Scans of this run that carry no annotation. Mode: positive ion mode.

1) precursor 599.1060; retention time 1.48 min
145.0258   152; 149.0691   90; 154.0907   98; 164.0666   82; 177.0541   999; 183.0627   98; 231.0461   109; 251.0273   90; 293.0310   125; 335.0426   101; 363.0581   105; 381.0799   105; 431.0698   86; 446.0941   137.

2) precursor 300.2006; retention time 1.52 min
89.0573   211; 99.0328   61; 100.0739   54; 103.0722   61; 105.0317   65; 106.0341   122; 133.0826   228; 163.0504   67; 177.0510   111; 205.1146   63; 221.1256   67; 283.1733   999; 284.1725   176; 300.1979   93.

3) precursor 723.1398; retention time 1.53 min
117.0288   50; 145.0271   239; 147.0448   58; 149.0592   92; 177.0542   442; 178.0556   109; 199.0356   150; 233.0261   293; 323.0770   69; 337.0507   386; 409.0745   999; 410.0759   150; 411.0812   128; 691.2419   48.

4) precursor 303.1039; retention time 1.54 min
90.0628   34; 134.0363   28; 145.0290   18; 147.0201   30; 147.0721   27; 155.0390   23; 160.9443   21; 212.0696   27; 245.0975   84; 282.9568   22; 285.1778   60; 287.9704   15; 298.9803   14; 303.1031   999.

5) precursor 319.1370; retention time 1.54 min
107.0477   63; 121.1007   92; 145.0256   74; 172.1014   67; 177.0448   59; 188.1066   63; 225.0974   59; 261.1298   130; 277.1287   55; 299.1007   92; 300.1194   122; 317.1189   141; 317.1576   70; 319.1335   999.

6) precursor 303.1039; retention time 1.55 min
107.0638   62; 114.9592   47; 128.8945   52; 144.0295   54; 174.8922   84; 174.9667   47; 177.0311   101; 177.0510   96; 190.9688   45; 234.1179   82; 241.9719   49; 269.0374   72; 287.9577   62; 303.1034   999.

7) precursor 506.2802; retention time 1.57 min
89.0572   365; 104.0419   82; 129.0540   61; 133.0832   276; 146.0527   63; 202.0430   59; 282.0969   93; 327.1994   999; 328.2035   245; 329.2074   106; 338.0947   61; 341.1750   91; 378.6598   87; 506.2810   284.

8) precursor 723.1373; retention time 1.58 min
119.0090   94; 177.0521   282; 178.1102   83; 199.0391   177; 233.0253   219; 278.0549   70; 337.0346   73; 337.0837   99; 382.1003   73; 405.7550   73; 409.0751   999; 410.0727   99; 411.0687   170; 443.0612   76.

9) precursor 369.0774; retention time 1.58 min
91.0581   115; 98.9730   115; 117.0300   115; 133.0250   115; 146.0923   105; 147.0379   211; 149.0547   124; 159.0266   110; 175.0038   119; 177.0557   999; 178.0620   321; 179.0578   128; 273.1018   174; 369.0772   220.

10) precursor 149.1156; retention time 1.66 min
75.0654   68; 106.0412   148; 117.0357   79; 117.0876   488; 120.0203   153; 131.1056   363; 132.1172   159; 134.0301   148; 149.1129   999.

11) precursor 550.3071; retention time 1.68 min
89.0601   119; 127.0381   64; 133.0837   216; 134.0829   107; 163.0750   70; 177.1147   282; 265.1005   80; 283.1755   72; 285.1885   58; 359.1273   62; 371.2278   999; 372.2274   101; 407.0991   78; 550.3098   243.

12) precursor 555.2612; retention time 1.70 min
97.0704   141; 149.0586   155; 167.0662   137; 171.0976   297; 177.0589   259; 207.0739   189; 248.0790   108; 305.2431   108; 326.1676   127; 362.1469   122; 393.2149   118; 464.7649   127; 553.2032   221; 555.2644   999.

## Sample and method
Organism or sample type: Citrus sinensis
Instrument: maXis 4G
Sample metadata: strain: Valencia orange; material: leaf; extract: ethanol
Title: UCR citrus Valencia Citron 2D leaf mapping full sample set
